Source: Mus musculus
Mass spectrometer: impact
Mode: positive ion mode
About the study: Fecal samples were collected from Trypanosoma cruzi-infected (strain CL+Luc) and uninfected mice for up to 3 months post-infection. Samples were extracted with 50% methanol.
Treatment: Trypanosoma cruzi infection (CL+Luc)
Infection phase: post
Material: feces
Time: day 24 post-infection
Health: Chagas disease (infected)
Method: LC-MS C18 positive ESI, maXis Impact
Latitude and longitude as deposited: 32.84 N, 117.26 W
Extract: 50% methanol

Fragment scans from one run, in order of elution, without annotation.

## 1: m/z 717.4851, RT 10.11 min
<pre>
99.0867=3.9%
117.0975=6.7%
175.1381=6.1%
233.1792=3.8%
389.2537=6.6%
396.2445=4.3%
409.2701=4.2%
425.2657=5.7%
438.2899=4.6%
447.2953=9.5%
454.2852=5.0%
483.3073=6.3%
505.3369=7.5%
512.3268=5.8%
541.3494=4.3%
563.3784=7.1%
570.3684=3.8%
621.4198=7.6%
653.4099=3.9%
679.4634=7.7%
711.4500=4.5%
717.4855=100.0%
</pre>

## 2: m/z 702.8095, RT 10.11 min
<pre>
99.0867=4.1%
117.0975=8.3%
133.0919=4.2%
157.1274=4.5%
175.1380=6.3%
389.2534=6.6%
403.2527=4.1%
409.2695=4.5%
432.2751=4.8%
433.2777=3.5%
438.2894=4.2%
447.2953=8.1%
461.2931=4.9%
490.3148=5.2%
505.3361=6.9%
519.3347=3.9%
548.3569=4.1%
563.3771=6.5%
621.4187=6.6%
667.4292=3.6%
679.4617=6.2%
702.8095=100.0%
</pre>

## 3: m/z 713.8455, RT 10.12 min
<pre>
117.0973=50.0%
133.0924=24.1%
157.1280=23.3%
175.1381=44.4%
233.1794=26.3%
389.2551=37.0%
409.2689=23.9%
425.2650=28.6%
447.2949=50.4%
454.2859=29.6%
483.3055=26.2%
505.3364=46.9%
512.3273=25.3%
541.3500=26.0%
563.3774=45.2%
621.4212=41.7%
653.4099=24.8%
679.4608=43.8%
687.7980=31.8%
711.4682=100.0%
711.8078=87.7%
712.1425=82.3%
</pre>

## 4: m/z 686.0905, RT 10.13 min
<pre>
99.0787=25.2%
115.0720=23.2%
117.0874=57.3%
157.1152=23.8%
175.1241=41.0%
233.1604=23.1%
389.2216=26.4%
409.2348=20.9%
419.2287=26.9%
447.2586=39.7%
449.2356=20.4%
505.2941=31.6%
563.3305=26.6%
621.3674=26.5%
623.3483=23.1%
679.4038=24.6%
681.3884=22.5%
682.3934=20.4%
682.7358=71.1%
683.0693=100.0%
683.4045=68.8%
683.7403=34.9%
</pre>

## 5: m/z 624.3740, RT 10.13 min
<pre>
117.0882=3.4%
175.1225=2.8%
373.2114=3.0%
375.2063=2.9%
380.2200=2.1%
389.2222=5.5%
402.2295=3.3%
409.2370=3.3%
431.2459=3.7%
433.2427=4.7%
438.2553=2.5%
447.2585=6.9%
460.2658=2.7%
467.2726=2.4%
489.2818=3.4%
491.2807=4.3%
505.2944=5.3%
549.3165=3.3%
563.3313=5.2%
607.3536=4.6%
621.3685=5.1%
624.3739=100.0%
</pre>

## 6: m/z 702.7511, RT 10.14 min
<pre>
117.0877=8.2%
133.0807=4.3%
175.1242=5.9%
377.1862=4.0%
380.2182=3.8%
389.2215=6.4%
403.2183=4.8%
409.2366=4.6%
432.2373=6.1%
438.2544=4.4%
447.2583=8.6%
461.2560=5.8%
490.2743=5.6%
490.7756=3.9%
505.2957=7.3%
519.2914=4.8%
548.3082=4.0%
563.3317=6.7%
621.3684=7.5%
667.3701=4.4%
679.4034=6.9%
702.7513=100.0%
</pre>

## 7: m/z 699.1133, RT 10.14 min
<pre>
99.0787=29.8%
117.0873=59.7%
133.0811=28.0%
157.1144=30.2%
175.1242=47.1%
380.2171=25.9%
389.2214=46.1%
403.2195=28.0%
432.2358=30.2%
435.2234=28.5%
438.2549=29.5%
447.2583=63.1%
461.2545=34.2%
490.2743=31.5%
505.2952=53.2%
563.3314=46.2%
609.3328=27.9%
621.3694=46.5%
679.4067=46.0%
696.7388=96.1%
697.0740=100.0%
697.4093=96.2%
</pre>

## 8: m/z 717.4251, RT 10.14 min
<pre>
99.0793=4.5%
117.0878=10.5%
133.0807=4.0%
157.1149=4.9%
175.1231=6.6%
380.2183=4.2%
389.2213=7.8%
396.2112=5.5%
409.2368=5.5%
425.2292=5.0%
438.2539=5.1%
447.2573=10.0%
454.2494=5.7%
483.2655=5.7%
505.2954=9.1%
512.2863=5.6%
541.3048=4.8%
563.3301=7.9%
621.3709=8.1%
679.4073=8.5%
711.3926=5.7%
717.4255=100.0%
</pre>

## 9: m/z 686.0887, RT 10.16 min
<pre>
99.0789=40.5%
115.0714=41.7%
117.0873=100.0%
157.1147=40.0%
175.1235=73.3%
233.1600=39.8%
389.2202=63.4%
391.2010=38.6%
439.2441=40.2%
447.2576=82.6%
468.2613=45.7%
497.2809=38.2%
505.2933=72.4%
563.3304=61.3%
621.3670=66.4%
623.3477=43.8%
679.4037=67.2%
681.3845=52.9%
682.3931=48.7%
682.7339=75.9%
683.0690=91.1%
683.4016=56.4%
</pre>

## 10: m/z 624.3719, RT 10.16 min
<pre>
117.0873=3.9%
175.1230=2.2%
313.1753=2.2%
373.2092=2.7%
375.2070=3.4%
389.2207=5.3%
402.2285=3.1%
409.2337=2.4%
431.2448=3.2%
433.2426=4.2%
438.2524=2.5%
447.2570=5.7%
460.2640=3.7%
489.2812=2.5%
491.2807=3.6%
505.2928=5.4%
518.2994=2.1%
549.3165=3.3%
563.3298=3.9%
607.3528=4.0%
621.3662=4.7%
624.3726=100.0%
</pre>

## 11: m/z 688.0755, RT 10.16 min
<pre>
99.0779=4.1%
117.0876=7.8%
175.1238=5.1%
380.2159=4.0%
381.2082=4.3%
389.2211=7.5%
391.1997=4.8%
409.2347=4.4%
410.2264=5.3%
438.2524=5.7%
439.2451=6.7%
447.2572=9.0%
449.2379=4.5%
468.2622=5.3%
497.2818=5.8%
505.2923=7.6%
563.3307=6.8%
621.3650=7.1%
623.3471=4.6%
679.4007=6.5%
681.3838=5.6%
688.0756=100.0%
</pre>

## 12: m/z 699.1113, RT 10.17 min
<pre>
117.0875=47.1%
175.1236=32.5%
377.1852=21.4%
389.2220=33.8%
403.2200=22.4%
409.2336=21.1%
432.2366=24.6%
435.2227=20.5%
438.2526=21.3%
447.2579=41.9%
461.2552=30.3%
490.2717=25.4%
505.2935=36.5%
519.2902=21.6%
563.3306=35.1%
621.3674=33.0%
667.3706=23.0%
673.0671=28.7%
679.4031=37.4%
696.7371=81.2%
697.0719=100.0%
697.4065=72.2%
</pre>

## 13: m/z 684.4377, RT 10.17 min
<pre>
117.0873=61.7%
175.1234=52.1%
233.1597=29.7%
389.2210=50.4%
391.1994=36.0%
409.2335=32.1%
410.2268=35.4%
439.2444=44.3%
447.2573=68.0%
468.2633=38.3%
497.2814=29.5%
505.2932=62.9%
526.3004=29.2%
563.3300=53.8%
565.3078=28.3%
621.3657=54.5%
623.3453=36.0%
679.4038=55.5%
681.3861=44.6%
682.0625=57.3%
682.3952=100.0%
682.7308=83.2%
</pre>

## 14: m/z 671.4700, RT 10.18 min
<pre>
99.0870=36.3%
115.0817=31.0%
117.0969=69.5%
157.1277=35.4%
175.1374=57.2%
389.2528=49.6%
405.2477=35.1%
417.2656=31.3%
433.2779=29.1%
446.2880=35.5%
447.2933=71.1%
463.2883=36.1%
505.3356=67.0%
521.3304=29.0%
563.3773=55.4%
579.3726=36.5%
621.4175=51.7%
637.4119=39.0%
668.1171=59.8%
668.4504=100.0%
668.7832=52.8%
669.1178=31.4%
</pre>

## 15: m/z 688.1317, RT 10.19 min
<pre>
117.0968=6.7%
175.1381=5.5%
380.2472=4.6%
381.2376=4.8%
389.2523=7.8%
391.2330=4.5%
409.2685=5.5%
410.2600=6.2%
438.2890=5.4%
439.2802=7.5%
447.2943=9.8%
467.3098=4.4%
468.3010=6.7%
497.3208=6.1%
505.3359=8.0%
526.3429=4.8%
563.3773=7.1%
621.4180=7.4%
623.3987=4.5%
679.4603=7.3%
681.4406=6.6%
688.1320=100.0%
</pre>

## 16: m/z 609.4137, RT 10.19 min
<pre>
117.0968=4.1%
175.1375=3.2%
313.2018=2.3%
331.2120=2.5%
351.2276=1.9%
371.2432=2.4%
380.2486=3.5%
389.2535=7.9%
409.2695=3.8%
438.2912=4.7%
447.2940=9.3%
448.2961=1.8%
467.3107=3.7%
467.8101=2.0%
496.3312=2.5%
496.8328=1.9%
505.3351=8.5%
506.3408=1.8%
525.3535=2.3%
563.3768=7.1%
564.3802=2.4%
609.4142=100.0%
</pre>

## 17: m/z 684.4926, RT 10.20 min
<pre>
117.0969=50.2%
175.1375=43.0%
381.2394=26.1%
389.2532=40.7%
409.2687=29.1%
410.2611=28.1%
438.2879=26.1%
439.2803=33.3%
447.2935=53.0%
449.2738=28.1%
468.3015=34.4%
497.3234=31.0%
505.3348=45.3%
526.3423=27.1%
563.3758=41.4%
621.4177=45.6%
623.3989=28.8%
679.4594=44.6%
681.4409=36.9%
682.1192=76.9%
682.4518=100.0%
682.7883=68.0%
</pre>

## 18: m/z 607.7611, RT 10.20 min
<pre>
117.0969=39.2%
175.1378=23.9%
186.1291=18.1%
313.2008=29.8%
331.2102=31.5%
371.2436=24.9%
380.2482=31.4%
389.2528=74.0%
409.2681=44.7%
409.7699=19.9%
438.2907=39.3%
447.2948=100.0%
448.2978=22.3%
467.3112=29.6%
467.8142=20.5%
496.3312=28.5%
505.3352=79.3%
506.3399=21.8%
525.3533=24.3%
563.3785=64.7%
564.3795=26.4%
605.0788=21.5%
</pre>

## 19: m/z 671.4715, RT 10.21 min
<pre>
99.0871=43.6%
115.0819=37.6%
117.0973=100.0%
175.1381=65.9%
347.2078=36.5%
388.2480=37.0%
389.2547=66.9%
405.2479=52.6%
417.2675=42.1%
446.2891=51.2%
447.2953=93.4%
463.2913=51.7%
475.3086=44.0%
504.3290=43.6%
505.3353=90.2%
521.3311=46.1%
563.3774=72.2%
579.3731=50.7%
621.4203=74.7%
637.4145=56.7%
668.1174=38.7%
668.4517=52.6%
</pre>

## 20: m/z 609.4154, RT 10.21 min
<pre>
117.0973=3.0%
157.1096=1.8%
175.1389=2.6%
313.2023=2.6%
331.2132=2.4%
351.2288=2.1%
371.2428=2.4%
380.2487=3.4%
389.2534=7.2%
409.2713=4.1%
438.2907=3.9%
447.2961=9.0%
448.2996=1.9%
467.3109=4.0%
467.8164=1.9%
496.3329=2.8%
505.3366=6.9%
506.3401=1.9%
525.3537=1.8%
563.3792=6.8%
564.3827=2.0%
609.4159=100.0%
</pre>

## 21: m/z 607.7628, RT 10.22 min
<pre>
117.0967=33.6%
175.1376=32.0%
233.1794=22.9%
313.2016=30.7%
331.2131=31.5%
371.2434=25.5%
380.2490=41.0%
389.2536=80.0%
409.2708=49.1%
409.7732=23.2%
438.2910=46.9%
438.7925=27.2%
447.2953=100.0%
448.3011=29.3%
467.3123=41.5%
467.8133=23.1%
496.3322=34.1%
505.3371=85.4%
506.3392=25.9%
525.3536=25.2%
563.3776=75.0%
564.3816=26.7%
</pre>

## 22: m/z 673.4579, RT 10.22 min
<pre>
117.0970=7.5%
175.1383=5.2%
347.2075=3.8%
380.2491=3.9%
388.2474=4.7%
389.2543=8.8%
405.2492=5.4%
409.2708=4.6%
417.2676=5.8%
438.2915=4.8%
446.2885=6.4%
447.2955=10.1%
463.2906=4.4%
467.3117=3.7%
475.3088=5.8%
504.3293=5.4%
505.3365=9.2%
563.3776=7.5%
579.3723=4.1%
621.4191=6.8%
637.4151=5.2%
673.4586=100.0%
</pre>

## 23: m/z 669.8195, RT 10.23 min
<pre>
117.0974=83.9%
175.1384=55.9%
233.1794=36.7%
347.2079=35.3%
380.2484=39.0%
389.2545=72.8%
405.2484=48.8%
409.2690=54.4%
417.2681=52.2%
438.2914=42.8%
446.2884=51.1%
447.2946=100.0%
463.2907=51.4%
475.3093=56.3%
504.3289=43.2%
505.3368=78.3%
521.3320=42.3%
563.3774=69.8%
579.3730=43.2%
621.4191=71.0%
637.4165=46.7%
668.1174=53.5%
</pre>

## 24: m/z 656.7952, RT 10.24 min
<pre>
117.0969=77.3%
175.1380=58.7%
361.2216=35.0%
389.2537=75.4%
395.2544=38.3%
409.2694=38.6%
419.2634=68.2%
424.2764=42.8%
438.2908=38.9%
447.2954=100.0%
453.2954=41.6%
477.3050=55.0%
482.3165=41.4%
505.3363=72.3%
535.3447=46.8%
563.3779=74.3%
593.3888=54.6%
621.4197=69.3%
651.4307=63.8%
653.4396=60.3%
653.7762=71.9%
654.1084=41.1%
</pre>

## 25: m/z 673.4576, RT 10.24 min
<pre>
117.0973=6.0%
175.1382=5.6%
347.2086=3.8%
380.2486=4.8%
388.2465=4.7%
389.2530=7.7%
405.2488=5.2%
409.2686=5.3%
417.2688=5.2%
438.2921=4.8%
446.2883=7.2%
447.2951=9.9%
463.2891=4.8%
467.3106=4.2%
475.3088=6.0%
504.3304=4.9%
505.3356=8.9%
521.3315=4.5%
563.3771=7.8%
621.4182=7.7%
637.4136=5.2%
673.4578=100.0%
</pre>

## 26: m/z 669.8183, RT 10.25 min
<pre>
117.0975=71.5%
175.1381=56.2%
388.2469=41.8%
389.2529=68.5%
405.2481=52.0%
409.2695=49.8%
417.2682=48.3%
438.2921=39.3%
446.2870=52.5%
447.2947=100.0%
463.2899=47.3%
475.3075=48.7%
504.3293=46.1%
505.3360=82.7%
521.3307=44.9%
563.3762=75.0%
579.3735=41.7%
621.4185=73.7%
637.4125=54.2%
667.4448=50.5%
667.7783=54.0%
668.1147=60.8%
</pre>

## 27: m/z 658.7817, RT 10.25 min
<pre>
117.0974=6.5%
175.1380=5.8%
361.2222=4.5%
380.2489=4.5%
389.2534=7.6%
395.2543=5.2%
409.2699=5.6%
419.2641=7.3%
424.2749=7.4%
438.2896=5.8%
447.2946=11.1%
453.2953=7.1%
477.3054=5.5%
482.3166=6.1%
505.3354=8.2%
511.3361=4.4%
535.3458=4.8%
563.3772=7.6%
593.3873=5.2%
621.4207=6.8%
651.4301=5.9%
658.7827=100.0%
</pre>

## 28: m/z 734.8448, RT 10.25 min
<pre>
99.0873=39.1%
115.0818=39.9%
117.0969=93.5%
133.0919=43.2%
157.1281=48.8%
175.1377=66.8%
177.1182=24.3%
233.1783=42.3%
389.2534=30.7%
425.2625=25.1%
447.2941=35.4%
491.3218=22.8%
505.3355=38.2%
563.3760=32.3%
621.4169=35.0%
679.4608=33.5%
711.4467=29.2%
731.1526=47.5%
731.4910=96.2%
731.8237=100.0%
732.1571=70.6%
732.4911=35.8%
</pre>

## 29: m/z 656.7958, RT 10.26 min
<pre>
117.0972=79.5%
157.1277=38.4%
175.1380=64.3%
361.2224=48.7%
389.2542=81.8%
395.2553=40.5%
409.2684=38.1%
419.2657=64.6%
424.2751=52.7%
438.2904=47.6%
447.2951=100.0%
453.2959=49.1%
477.3065=66.7%
482.3188=43.2%
505.3360=94.1%
511.3373=40.7%
535.3454=62.6%
563.3781=76.4%
593.3891=59.3%
621.4212=82.3%
651.4310=79.2%
653.7781=44.9%
</pre>

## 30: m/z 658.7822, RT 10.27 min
<pre>
117.0971=6.7%
175.1383=4.4%
380.2484=4.2%
389.2531=7.0%
395.2554=6.0%
409.2705=5.6%
419.2641=5.9%
424.2753=7.2%
438.2898=4.9%
447.2944=9.6%
453.2955=6.5%
467.3106=4.5%
477.3045=5.1%
482.3170=5.5%
505.3364=8.2%
511.3399=4.9%
535.3463=4.5%
563.3769=7.4%
593.3894=5.1%
621.4198=7.4%
651.4301=7.0%
658.7831=100.0%
</pre>

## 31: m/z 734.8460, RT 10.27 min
<pre>
99.0869=44.2%
115.0813=31.9%
117.0974=100.0%
133.0919=38.1%
157.1275=53.2%
175.1382=88.8%
177.1181=26.6%
233.1800=41.7%
389.2527=42.4%
425.2658=27.4%
447.2958=50.9%
483.3058=30.5%
505.3364=52.3%
563.3779=46.4%
595.3652=27.6%
621.4179=43.2%
679.4608=44.9%
711.4506=34.4%
731.1536=59.1%
731.4885=86.4%
731.8238=94.5%
732.1599=51.1%
</pre>

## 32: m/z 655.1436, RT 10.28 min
<pre>
117.0974=69.9%
175.1378=55.6%
361.2232=46.3%
380.2492=42.6%
389.2540=73.7%
395.2548=44.2%
409.2708=46.1%
419.2645=74.9%
424.2760=57.6%
438.2927=39.7%
447.2948=100.0%
453.2960=54.7%
477.3063=64.2%
482.3177=54.3%
505.3355=89.4%
511.3387=36.8%
535.3464=52.6%
563.3781=76.5%
593.3892=54.4%
621.4194=76.5%
651.4302=71.2%
653.4401=51.2%
</pre>

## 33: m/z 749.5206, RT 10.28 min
<pre>
99.0872=50.3%
117.0971=100.0%
133.0919=39.3%
157.1270=46.2%
175.1376=82.1%
177.1174=29.2%
233.1796=45.3%
349.1876=36.3%
389.2496=55.9%
438.2888=30.1%
447.2897=79.5%
505.3310=73.7%
534.3402=39.6%
563.3730=67.1%
621.4151=72.2%
639.3945=29.7%
679.4574=62.4%
697.4366=42.6%
737.5019=53.9%
745.8304=59.2%
746.1642=61.3%
746.4968=55.8%
</pre>

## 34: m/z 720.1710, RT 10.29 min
<pre>
87.0518=25.0%
99.0872=38.2%
115.0819=30.2%
117.0973=70.8%
133.0919=27.9%
157.1283=37.2%
175.1380=55.5%
233.1790=26.7%
389.2539=31.6%
419.2656=22.7%
432.2733=24.8%
447.2953=38.0%
505.3372=38.8%
563.3784=34.5%
609.3854=24.1%
621.4199=29.5%
679.4628=36.1%
716.4775=25.7%
716.8177=87.8%
717.1511=100.0%
717.4838=55.1%
717.8207=31.4%
</pre>

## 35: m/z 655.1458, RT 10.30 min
<pre>
117.0974=83.0%
157.1278=37.8%
175.1390=57.6%
361.2233=47.4%
389.2540=77.4%
395.2557=43.2%
409.2702=42.9%
419.2658=79.8%
424.2754=67.2%
438.2921=49.3%
447.2957=100.0%
453.2977=58.5%
477.3075=60.9%
482.3179=53.4%
505.3371=92.1%
511.3396=35.2%
535.3487=53.4%
563.3809=74.0%
593.3900=56.6%
621.4213=77.2%
651.4332=72.1%
653.4415=36.4%
</pre>

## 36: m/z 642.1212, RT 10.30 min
<pre>
117.0972=54.6%
175.1392=49.7%
233.1792=34.2%
375.2379=41.2%
389.2549=59.0%
402.2639=33.8%
431.2835=40.9%
433.2811=52.9%
438.2915=36.0%
447.2956=90.6%
491.3189=53.1%
505.3369=73.4%
549.3644=41.0%
563.3781=57.7%
607.4041=43.8%
621.4209=63.0%
638.6737=57.0%
638.7689=74.4%
638.9251=58.7%
639.1005=100.0%
639.1729=41.2%
639.4347=71.6%
</pre>

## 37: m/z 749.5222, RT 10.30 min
<pre>
99.0873=48.0%
115.0826=35.7%
117.0974=100.0%
133.0919=41.3%
157.1276=54.0%
175.1387=88.6%
233.1796=40.7%
389.2513=62.4%
407.2293=36.4%
447.2924=84.3%
476.2986=45.0%
505.3303=89.3%
534.3402=37.2%
563.3740=72.8%
621.4183=92.9%
639.3932=37.5%
679.4580=65.9%
697.4360=45.7%
737.5061=68.8%
745.8303=53.4%
746.1648=67.2%
746.5009=56.6%
</pre>

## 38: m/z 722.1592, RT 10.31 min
<pre>
99.0872=4.2%
117.0976=7.5%
133.0915=3.6%
175.1389=5.7%
374.2312=3.5%
377.2169=3.4%
389.2543=4.8%
403.2547=4.0%
409.2694=3.8%
432.2754=4.3%
438.2914=3.8%
447.2957=6.7%
461.2943=4.9%
490.3152=5.3%
505.3365=5.7%
519.3347=4.0%
548.3564=3.9%
563.3781=4.9%
621.4189=5.6%
667.4256=3.4%
679.4625=5.8%
722.1581=100.0%
</pre>

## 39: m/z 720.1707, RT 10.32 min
<pre>
99.0871=37.8%
115.0810=33.4%
117.0973=100.0%
157.1280=39.0%
175.1383=71.5%
233.1796=40.8%
389.2530=47.9%
435.2597=32.5%
447.2960=60.1%
461.2954=35.2%
490.3155=42.2%
505.3371=59.3%
548.3571=31.6%
563.3794=47.3%
609.3851=33.3%
621.4216=54.5%
667.4263=33.5%
679.4626=53.1%
716.4800=45.1%
716.8167=75.4%
717.1511=79.8%
717.4833=48.1%
</pre>

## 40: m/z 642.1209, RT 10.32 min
<pre>
117.0975=71.9%
175.1384=56.6%
375.2408=55.4%
380.2500=41.2%
389.2553=70.8%
402.2636=42.4%
409.2710=39.2%
431.2824=54.4%
433.2802=73.6%
438.2915=37.8%
447.2969=100.0%
460.3043=47.7%
489.3248=38.1%
491.3211=57.1%
505.3369=87.7%
549.3626=59.0%
563.3785=82.6%
607.4049=66.0%
621.4219=76.0%
638.6736=42.0%
638.9207=37.2%
639.1024=48.0%
</pre>

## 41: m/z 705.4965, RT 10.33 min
<pre>
99.0869=21.4%
115.0818=20.0%
117.0976=53.5%
157.1277=25.1%
175.1386=41.4%
233.1792=25.3%
389.2555=25.0%
391.2348=18.3%
447.2956=30.7%
449.2771=19.1%
468.3027=21.8%
477.3061=18.8%
505.3374=28.7%
563.3800=26.5%
621.4199=22.6%
651.4343=17.8%
679.4626=27.5%
681.4427=24.4%
702.1409=73.1%
702.4769=100.0%
702.8098=62.1%
703.1436=25.3%
</pre>

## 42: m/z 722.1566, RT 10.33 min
<pre>
117.0972=6.8%
133.0917=4.2%
151.0913=3.5%
157.1282=3.9%
175.1379=4.9%
389.2547=5.3%
403.2530=4.2%
409.2713=4.3%
432.2744=5.7%
438.2907=3.7%
447.2950=7.1%
461.2947=5.4%
467.3109=3.9%
490.3153=5.5%
505.3365=5.8%
519.3358=4.6%
548.3575=4.3%
563.3788=5.3%
621.4210=5.7%
667.4251=4.1%
679.4640=5.9%
722.1579=100.0%
</pre>

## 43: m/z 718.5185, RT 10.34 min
<pre>
117.0975=61.3%
157.1281=35.2%
175.1384=48.7%
233.1805=29.4%
389.2546=40.7%
409.2710=33.6%
432.2724=36.3%
438.2910=29.3%
447.2960=47.0%
461.2931=39.6%
467.3102=27.9%
490.3148=40.9%
505.3368=44.8%
519.3380=29.9%
548.3572=28.5%
563.3787=44.6%
621.4206=47.1%
667.4239=29.3%
679.4614=45.6%
716.1453=79.8%
716.4796=100.0%
716.8147=95.2%
</pre>

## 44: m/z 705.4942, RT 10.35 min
<pre>
99.0869=47.5%
115.0818=42.7%
117.0973=88.3%
157.1277=49.4%
175.1384=69.5%
233.1795=47.6%
389.2535=52.0%
391.2332=37.6%
439.2811=38.8%
447.2947=64.2%
449.2740=37.7%
468.3024=47.1%
505.3364=54.3%
526.3436=37.1%
563.3770=56.3%
621.4196=58.6%
623.4006=39.3%
679.4612=53.6%
681.4417=43.3%
702.1390=80.1%
702.4738=100.0%
702.8091=58.9%
</pre>

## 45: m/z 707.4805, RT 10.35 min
<pre>
99.0873=3.7%
117.0974=6.6%
157.1270=3.8%
175.1375=5.2%
389.2520=5.1%
391.2328=4.1%
409.2689=4.3%
410.2605=4.1%
438.2894=4.8%
439.2809=5.6%
447.2934=7.0%
467.3088=4.3%
468.3001=5.7%
497.3223=4.7%
505.3363=6.1%
526.3438=4.6%
555.3635=3.6%
563.3773=5.4%
621.4200=5.2%
679.4612=5.9%
681.4413=4.5%
707.4805=100.0%
</pre>

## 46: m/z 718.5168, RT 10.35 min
<pre>
117.0970=57.6%
175.1383=54.6%
233.1789=29.5%
389.2550=39.8%
403.2522=32.7%
409.2691=36.1%
432.2743=39.3%
447.2946=55.0%
461.2942=39.6%
490.3149=36.4%
505.3356=48.4%
519.3363=30.4%
548.3550=32.3%
563.3784=44.2%
621.4194=39.5%
667.4267=31.3%
679.4626=47.8%
692.4706=32.0%
692.8051=30.1%
716.1425=84.9%
716.4785=100.0%
716.8127=82.6%
</pre>

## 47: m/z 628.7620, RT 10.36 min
<pre>
117.0969=5.0%
175.1381=3.7%
233.1793=2.4%
313.2025=3.0%
331.2118=3.0%
351.2277=2.4%
371.2439=2.6%
380.2497=4.6%
389.2542=7.3%
409.2692=5.0%
438.2908=6.9%
438.7928=2.4%
447.2951=9.4%
448.2991=2.4%
467.3121=5.0%
496.3341=4.0%
505.3363=8.4%
525.3510=3.1%
563.3779=6.3%
564.3787=2.8%
621.4185=8.1%
628.7625=100.0%
</pre>

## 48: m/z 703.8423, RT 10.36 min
<pre>
117.0972=72.2%
175.1375=57.0%
233.1805=38.5%
389.2539=53.6%
409.2699=37.0%
410.2598=42.3%
438.2891=37.4%
439.2821=44.3%
447.2950=68.9%
449.2744=36.1%
467.3100=33.3%
468.3029=39.3%
497.3228=37.5%
505.3365=54.9%
526.3447=35.1%
563.3755=53.5%
621.4190=56.6%
679.4596=58.1%
681.4431=46.4%
701.4673=63.0%
701.8025=70.6%
702.1387=100.0%
</pre>

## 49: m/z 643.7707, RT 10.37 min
<pre>
117.0968=4.5%
175.1374=2.8%
373.2404=2.6%
375.2375=3.7%
380.2489=2.8%
389.2527=4.8%
402.2616=3.1%
409.2699=3.2%
431.2818=4.2%
433.2792=5.1%
438.2903=3.3%
447.2941=6.6%
460.3020=3.6%
467.3109=2.6%
489.3228=3.1%
491.3199=3.9%
505.3353=5.3%
549.3613=3.9%
563.3771=5.1%
607.4028=3.9%
621.4174=4.8%
643.7713=100.0%
</pre>

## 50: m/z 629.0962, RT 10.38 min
<pre>
117.0971=5.1%
175.1378=3.6%
313.2004=2.9%
331.2121=3.2%
371.2426=2.6%
380.2480=4.4%
389.2527=8.1%
409.2690=5.4%
409.7723=2.2%
438.2906=6.6%
438.7918=3.4%
447.2938=10.4%
448.2986=2.4%
467.3108=5.1%
467.8138=2.5%
496.3314=4.0%
505.3348=8.4%
525.3535=2.4%
563.3763=6.9%
621.4194=9.1%
622.4227=3.3%
629.0956=100.0%
</pre>

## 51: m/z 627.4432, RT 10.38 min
<pre>
117.0972=44.7%
175.1376=49.9%
313.2015=28.6%
331.2125=27.5%
371.2430=26.5%
380.2491=49.9%
389.2529=91.2%
409.2679=51.9%
438.2902=57.1%
447.2934=99.5%
448.2976=28.6%
467.3117=49.5%
496.3305=37.4%
505.3353=100.0%
506.3391=25.8%
525.3527=25.8%
563.3765=87.2%
564.3816=29.3%
621.4170=98.9%
622.4221=37.9%
624.0884=27.7%
624.4244=47.3%
</pre>

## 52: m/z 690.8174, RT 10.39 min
<pre>
117.0972=74.4%
157.1268=32.8%
175.1380=51.9%
233.1784=31.0%
389.2525=52.1%
405.2471=39.5%
409.2693=30.3%
446.2872=39.5%
447.2935=61.7%
463.2886=33.3%
475.3073=33.5%
504.3296=29.9%
505.3342=51.8%
521.3312=31.5%
563.3759=52.3%
579.3707=29.3%
621.4191=47.0%
637.4116=38.3%
679.4587=51.2%
687.4623=60.5%
687.7974=100.0%
688.1324=63.8%
</pre>

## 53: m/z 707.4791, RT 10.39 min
<pre>
117.0971=6.6%
157.1273=3.7%
175.1383=5.1%
389.2531=5.7%
391.2315=4.7%
409.2682=5.1%
410.2603=5.6%
438.2878=5.0%
439.2804=6.0%
447.2940=8.3%
467.3097=4.4%
468.3016=5.7%
497.3225=5.7%
505.3354=6.2%
526.3414=5.0%
555.3640=3.8%
563.3766=6.2%
621.4180=6.5%
623.3996=4.2%
679.4596=6.5%
681.4373=4.9%
707.4794=100.0%
</pre>

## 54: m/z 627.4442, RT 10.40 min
<pre>
117.0970=39.0%
175.1368=28.0%
313.2007=26.9%
331.2116=29.6%
351.2274=22.7%
371.2435=24.7%
380.2492=37.0%
389.2530=78.0%
409.2703=48.8%
438.2898=49.9%
438.7908=24.8%
447.2943=100.0%
448.2976=25.1%
467.3102=45.9%
467.8114=26.3%
496.3305=36.5%
505.3358=80.7%
525.3511=22.2%
563.3770=84.7%
564.3809=24.3%
621.4183=87.9%
622.4229=29.1%
</pre>

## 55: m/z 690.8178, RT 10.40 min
<pre>
117.0972=100.0%
157.1277=46.2%
175.1372=66.7%
388.2462=41.8%
389.2525=69.7%
405.2481=50.1%
417.2659=50.0%
446.2868=46.6%
447.2936=81.1%
463.2880=50.4%
475.3081=46.1%
504.3294=50.0%
505.3349=76.9%
521.3315=46.2%
563.3768=59.7%
579.3713=44.6%
621.4180=77.9%
637.4145=54.7%
679.4604=73.3%
687.4617=60.4%
687.7990=65.0%
688.1335=41.9%
</pre>

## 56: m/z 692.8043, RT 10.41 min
<pre>
117.0967=6.1%
175.1380=4.5%
388.2452=5.1%
389.2528=6.6%
405.2485=5.2%
409.2704=5.7%
417.2653=5.3%
438.2902=4.9%
446.2874=6.0%
447.2941=8.9%
463.2881=4.3%
467.3102=4.5%
475.3075=5.2%
504.3281=5.8%
505.3355=7.7%
533.3478=4.2%
563.3775=6.4%
579.3723=3.7%
621.4167=6.9%
637.4141=3.9%
679.4603=6.7%
692.8043=100.0%
</pre>

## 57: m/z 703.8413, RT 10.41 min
<pre>
117.0973=71.8%
157.1277=38.8%
175.1380=65.4%
389.2522=55.8%
391.2314=42.6%
409.2683=44.6%
410.2603=49.0%
438.2886=43.3%
439.2804=59.9%
447.2937=75.4%
468.3013=48.8%
497.3226=55.8%
505.3351=68.3%
526.3425=43.2%
563.3762=58.3%
621.4178=66.3%
677.7944=39.7%
679.4613=64.3%
681.4400=47.9%
701.4668=94.5%
701.8015=100.0%
702.1360=84.2%
</pre>

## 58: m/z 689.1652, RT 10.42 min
<pre>
117.0974=96.9%
157.1279=49.9%
175.1376=80.7%
233.1786=50.4%
389.2529=72.2%
405.2482=58.7%
409.2690=58.3%
417.2667=58.6%
438.2901=51.5%
446.2882=74.3%
447.2936=100.0%
463.2888=58.9%
475.3075=63.3%
504.3296=65.6%
505.3370=92.0%
521.3304=50.8%
563.3770=78.7%
579.3723=50.3%
621.4180=80.8%
637.4162=54.3%
679.4601=94.9%
687.4628=78.0%
</pre>

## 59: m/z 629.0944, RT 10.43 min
<pre>
117.0968=3.8%
313.2013=2.6%
331.2114=2.7%
351.2269=2.4%
371.2433=2.6%
380.2484=4.2%
389.2523=7.0%
409.2692=5.2%
438.2893=5.1%
438.7906=2.8%
447.2934=9.5%
448.2965=2.5%
467.3097=4.8%
467.8116=2.4%
496.3304=3.6%
505.3347=8.1%
506.3376=2.5%
525.3518=2.5%
563.3756=7.4%
621.4170=8.4%
622.4208=2.8%
629.0950=100.0%
</pre>

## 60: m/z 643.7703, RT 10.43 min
<pre>
117.0965=3.9%
175.1373=2.9%
375.2378=3.5%
389.2527=5.4%
402.2592=3.3%
409.2675=3.3%
431.2812=3.9%
433.2781=4.8%
438.2904=3.3%
447.2938=6.5%
460.3016=4.3%
467.3119=2.8%
489.3217=3.3%
491.3210=3.8%
505.3365=4.3%
549.3599=2.9%
563.3762=4.2%
607.4041=4.1%
621.4178=4.8%
641.9234=5.9%
642.1732=7.9%
643.7710=100.0%
</pre>
